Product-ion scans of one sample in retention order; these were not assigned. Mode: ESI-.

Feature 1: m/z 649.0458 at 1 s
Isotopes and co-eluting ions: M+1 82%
strong (>30%): 649.0461
medium (5-30%): 435.0234
weak (<5%): 52.9055 60.9207 76.0813 212.0782 213.0130 269.9717 347.0137 367.0197 387.0220 434.0278 629.0350 637.4866

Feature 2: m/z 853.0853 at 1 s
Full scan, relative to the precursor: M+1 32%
strong (>30%): 215.1734 853.0928
medium (5-30%): 71.9151 112.0329 240.7322 245.1846 323.3533 530.3575

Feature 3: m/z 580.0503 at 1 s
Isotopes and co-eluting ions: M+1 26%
strong (>30%): 580.0502
medium (5-30%): 215.0280 215.0545 367.0352
weak (<5%): 51.0288 60.9256 61.0059 165.2055 355.1131 491.0522 537.5525 540.0338 559.0369 560.0442

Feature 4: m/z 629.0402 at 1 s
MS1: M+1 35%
strong (>30%): 629.0392
medium (5-30%): 215.0323
weak (<5%): 60.9228 301.7048 406.8191 416.0320 465.2599 609.0365

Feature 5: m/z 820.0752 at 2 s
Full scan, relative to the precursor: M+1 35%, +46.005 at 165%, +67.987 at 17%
strong (>30%): 60.9209 820.0729
medium (5-30%): 574.4343 701.9212

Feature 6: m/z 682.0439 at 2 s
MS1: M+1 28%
strong (>30%): 213.0144 453.0333 682.0419
medium (5-30%): 60.9185 143.0108 229.0091 650.0528
weak (<5%): 92.9946 240.9536 650.6447

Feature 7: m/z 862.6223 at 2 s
strong (>30%): 60.9204 141.0123 213.0148 318.2281 702.3862

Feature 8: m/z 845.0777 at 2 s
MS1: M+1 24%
strong (>30%): 60.9185 91.0429 511.8392 606.4254 701.5811 702.4802 845.0860

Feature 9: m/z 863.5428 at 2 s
strong (>30%): 60.9175 64.9437 164.8116 213.0154 301.7080 514.7360 614.3834 702.5233

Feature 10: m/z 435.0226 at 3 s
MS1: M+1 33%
strong (>30%): 435.0233
weak (<5%): 92.9315 201.8115 218.1362 218.1624 327.0057 347.0127 395.0036 415.0186

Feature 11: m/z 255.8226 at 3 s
strong (>30%): 219.8455

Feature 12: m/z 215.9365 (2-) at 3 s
strong (>30%): 125.8724
medium (5-30%): 126.8806 157.8625
weak (<5%): 170.8701

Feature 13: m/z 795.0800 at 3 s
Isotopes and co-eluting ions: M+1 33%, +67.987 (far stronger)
strong (>30%): 60.9181 795.0731
medium (5-30%): 57.1289 59.8847 131.2331 224.2968 323.5013 493.7809

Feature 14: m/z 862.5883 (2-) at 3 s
strong (>30%): 60.9149 60.9180 66.3562 82.7295 130.3805 138.4527 209.9191 213.0149 268.2380 345.0235

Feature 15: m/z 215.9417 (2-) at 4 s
strong (>30%): 125.8724 157.8625
medium (5-30%): 126.8806
weak (<5%): 122.8934 170.8706

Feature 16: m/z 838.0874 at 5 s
strong (>30%): 117.0721 210.2299 244.9731 246.9694 424.8615 534.1636 838.0851

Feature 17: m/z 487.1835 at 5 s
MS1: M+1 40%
strong (>30%): 73.0398 259.1065 487.1860
medium (5-30%): 55.0441 173.0581 332.2813 347.1147

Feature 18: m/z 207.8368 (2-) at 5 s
strong (>30%): 125.8724 127.8695 162.8386 163.8465
medium (5-30%): 157.8626 159.8596 207.8394
weak (<5%): 163.9862 219.3651

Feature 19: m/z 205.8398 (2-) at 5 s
strong (>30%): 125.8725
medium (5-30%): 157.8625 160.8416 161.8495
weak (<5%): 123.8769 162.9825 205.8411

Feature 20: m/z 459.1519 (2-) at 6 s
strong (>30%): 245.0909
medium (5-30%): 60.9210 160.8416 459.1527
weak (<5%): 52.5714 52.7554 125.2325 167.2732 230.3368 250.5915 326.5580

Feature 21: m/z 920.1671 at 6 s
strong (>30%): 102.8747 464.0076 710.4200 811.1533 920.1569

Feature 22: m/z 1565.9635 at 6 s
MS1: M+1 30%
strong (>30%): 215.0930
medium (5-30%): 136.6651 373.6281 512.6014 581.7639 1125.5675 1251.4410

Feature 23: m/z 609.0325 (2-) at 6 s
strong (>30%): 609.0326
medium (5-30%): 60.5998 136.7701 180.5312 218.0616 218.0874
weak (<5%): 157.1044

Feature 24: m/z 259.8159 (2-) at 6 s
strong (>30%): 221.8425 223.8394
medium (5-30%): 218.0741
weak (<5%): 60.5984 158.8465 217.8508 259.8167

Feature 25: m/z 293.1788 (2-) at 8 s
strong (>30%): 96.9592 293.1797
medium (5-30%): 216.4089
weak (<5%): 57.9867 60.6954 67.4924 81.7392 82.4529 88.6159 91.4038 124.7224 164.8349 244.9836 252.9891 272.9980 301.6572

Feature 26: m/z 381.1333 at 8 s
strong (>30%): 381.1340
medium (5-30%): 96.9590 154.0537 199.8871 208.0761 219.0412 240.0659 340.9870 360.9930
weak (<5%): 102.8494 108.8439 165.8733

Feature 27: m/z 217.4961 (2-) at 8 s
strong (>30%): 127.8695 159.8595
medium (5-30%): 128.8771 145.0262 172.9928 181.8970 219.3275
weak (<5%): 61.9873 125.8725 126.8726 172.8668

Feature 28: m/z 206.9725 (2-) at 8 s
strong (>30%): 118.9922 125.8724 127.8695 162.9824
medium (5-30%): 75.0022 157.8626 159.8596 162.8383 163.8464 174.8602 206.9715
weak (<5%): 99.9248 126.8726 164.8947 218.9965

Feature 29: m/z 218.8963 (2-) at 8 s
strong (>30%): 61.9873 127.8694 128.8699 129.8666 160.8415 174.9896 175.0377 184.8757 198.9820 201.8349
medium (5-30%): 60.5657 161.8570 170.9863 172.8826 178.9924 199.0003 201.8802 202.8869

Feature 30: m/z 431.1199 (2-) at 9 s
strong (>30%): 173.0584 199.0377 219.0357 231.0752
medium (5-30%): 60.8081 80.6758 94.1621 140.6994 143.0499 171.0561 212.2116 279.4101 390.9927 406.5133 411.0028 431.1181

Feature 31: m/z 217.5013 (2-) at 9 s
strong (>30%): 127.8695 159.8597
medium (5-30%): 128.8773 172.9925 181.8974
weak (<5%): 61.9874 125.8720 145.0265 172.8683

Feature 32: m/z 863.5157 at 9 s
strong (>30%): 213.0147 219.0683
medium (5-30%): 147.9756 172.8286 315.7627

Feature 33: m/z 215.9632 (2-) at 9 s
strong (>30%): 125.8724
medium (5-30%): 126.8805 157.8625
weak (<5%): 170.8707

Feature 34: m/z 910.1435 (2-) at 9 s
strong (>30%): 89.0296 125.4441 134.3784 430.9456 532.1169 702.7145 702.8373

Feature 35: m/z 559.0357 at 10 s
strong (>30%): 559.0356
weak (<5%): 104.0362 106.9949 217.2728 247.7280 358.9557 539.0263

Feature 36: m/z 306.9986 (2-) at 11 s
strong (>30%): 306.9995
medium (5-30%): 219.0965 266.9869 286.9919
weak (<5%): 54.2165 80.4999 96.9590 98.6289 104.0378 111.7430 214.9260 240.9909 260.9321

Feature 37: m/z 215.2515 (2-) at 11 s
strong (>30%): 125.8725
medium (5-30%): 126.8800 157.8626 182.8594
weak (<5%): 122.8934 166.9927 170.8701 194.9872 219.1059

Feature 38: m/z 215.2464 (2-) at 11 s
strong (>30%): 125.8724 157.8625
medium (5-30%): 126.8803
weak (<5%): 122.8933 170.8701 182.8583 194.9868 219.0927

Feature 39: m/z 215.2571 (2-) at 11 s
strong (>30%): 125.8724
medium (5-30%): 126.8802 157.8626 170.8703
weak (<5%): 122.8935 182.8589 194.9873 219.0764

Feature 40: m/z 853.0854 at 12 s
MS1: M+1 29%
strong (>30%): 60.9199 853.0875
medium (5-30%): 66.0041 109.0141 120.8726 213.0148 474.9189 623.8282 701.8535

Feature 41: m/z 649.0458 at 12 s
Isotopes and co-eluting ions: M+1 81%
strong (>30%): 649.0458
medium (5-30%): 215.1849 435.0238
weak (<5%): 59.9887 61.9681 119.9420 160.9013 213.0154 215.1589 262.8821 309.1140 367.0192 387.0215 580.0489 629.0435

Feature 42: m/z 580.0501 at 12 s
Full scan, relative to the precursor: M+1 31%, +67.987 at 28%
strong (>30%): 580.0499
medium (5-30%): 215.0527 367.0354
weak (<5%): 60.9236 60.9267 87.1123 97.0040 182.2085 215.0277 491.0482 540.0466 559.0336 560.0459

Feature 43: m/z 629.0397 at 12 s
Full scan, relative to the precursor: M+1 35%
strong (>30%): 629.0396
medium (5-30%): 215.0238 215.0501
weak (<5%): 60.9217 61.0477 116.1549 140.1104 297.1426 609.0256

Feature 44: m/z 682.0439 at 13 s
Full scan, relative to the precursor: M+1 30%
strong (>30%): 213.0146 453.0339 682.0446
medium (5-30%): 60.9201 143.0108 229.0090 453.1055 650.0563
weak (<5%): 51.9435 92.9950 405.4678 593.5598

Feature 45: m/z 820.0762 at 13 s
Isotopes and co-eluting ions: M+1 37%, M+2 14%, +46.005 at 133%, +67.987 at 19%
strong (>30%): 820.0760
medium (5-30%): 60.9183 145.0338 334.9791 449.9550 670.6008

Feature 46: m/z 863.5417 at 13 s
strong (>30%): 60.9194 87.0604 111.1141 213.0148 301.7065 373.1306 687.9418 702.1857

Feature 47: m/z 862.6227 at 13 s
strong (>30%): 60.9203 213.0141 435.0084 448.7983 702.0509 702.1665

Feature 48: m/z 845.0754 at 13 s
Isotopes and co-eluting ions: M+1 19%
strong (>30%): 60.9171 122.9083 282.0922 430.0541 588.9438 605.0834 626.5424 702.1446 774.8732 783.0509 845.0807

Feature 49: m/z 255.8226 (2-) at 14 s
strong (>30%): 219.8455

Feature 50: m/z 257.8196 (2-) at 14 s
strong (>30%): 219.8455 221.8425
weak (<5%): 257.8203

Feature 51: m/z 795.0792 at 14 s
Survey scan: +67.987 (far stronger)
strong (>30%): 215.9217 215.9477 795.0732
medium (5-30%): 59.8955 524.3510

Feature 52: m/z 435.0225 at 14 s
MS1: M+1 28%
strong (>30%): 435.0231
weak (<5%): 66.8922 80.9223 152.9959 219.0081 220.0650 306.9979 327.0065 347.0143 354.9795 367.0202 395.0066 415.0184

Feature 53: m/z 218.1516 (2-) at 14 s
strong (>30%): 127.8695 159.8595
medium (5-30%): 128.8778
weak (<5%): 172.8673 174.9900 181.8969

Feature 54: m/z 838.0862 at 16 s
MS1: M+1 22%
strong (>30%): 60.5596 219.3623 838.0798
medium (5-30%): 59.2557 67.6487 95.6895 95.9073 496.2801

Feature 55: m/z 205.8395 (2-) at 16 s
strong (>30%): 125.8724
medium (5-30%): 157.8626 160.8416 161.8495
weak (<5%): 162.9821 205.8398

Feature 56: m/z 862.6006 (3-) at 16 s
strong (>30%): 215.5897
medium (5-30%): 212.8062 213.5618 296.6440 375.5381 772.0384 816.9066 1341.4524 1477.9506 2011.7405

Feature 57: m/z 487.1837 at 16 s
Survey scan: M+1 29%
strong (>30%): 73.0397 259.1067 487.1846
medium (5-30%): 54.0804 85.0397 88.9168 163.9121

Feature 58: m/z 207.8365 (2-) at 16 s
strong (>30%): 125.8725 127.8695 162.8386 163.8465
medium (5-30%): 157.8625 159.8595 207.8370
weak (<5%): 163.9863 219.2841

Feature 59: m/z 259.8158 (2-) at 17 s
strong (>30%): 221.8425 223.8394
weak (<5%): 60.9219 259.8166

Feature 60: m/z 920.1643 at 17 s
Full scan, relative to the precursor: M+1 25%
strong (>30%): 329.2789 547.3890 644.6666 702.7375

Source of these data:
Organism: Danio rerio
Instrument: Thermo Q Exactive HF-X Orbitrap
Method: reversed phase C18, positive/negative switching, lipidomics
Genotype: tango2 mutant
Material: muscle
Time: 4 weeks
This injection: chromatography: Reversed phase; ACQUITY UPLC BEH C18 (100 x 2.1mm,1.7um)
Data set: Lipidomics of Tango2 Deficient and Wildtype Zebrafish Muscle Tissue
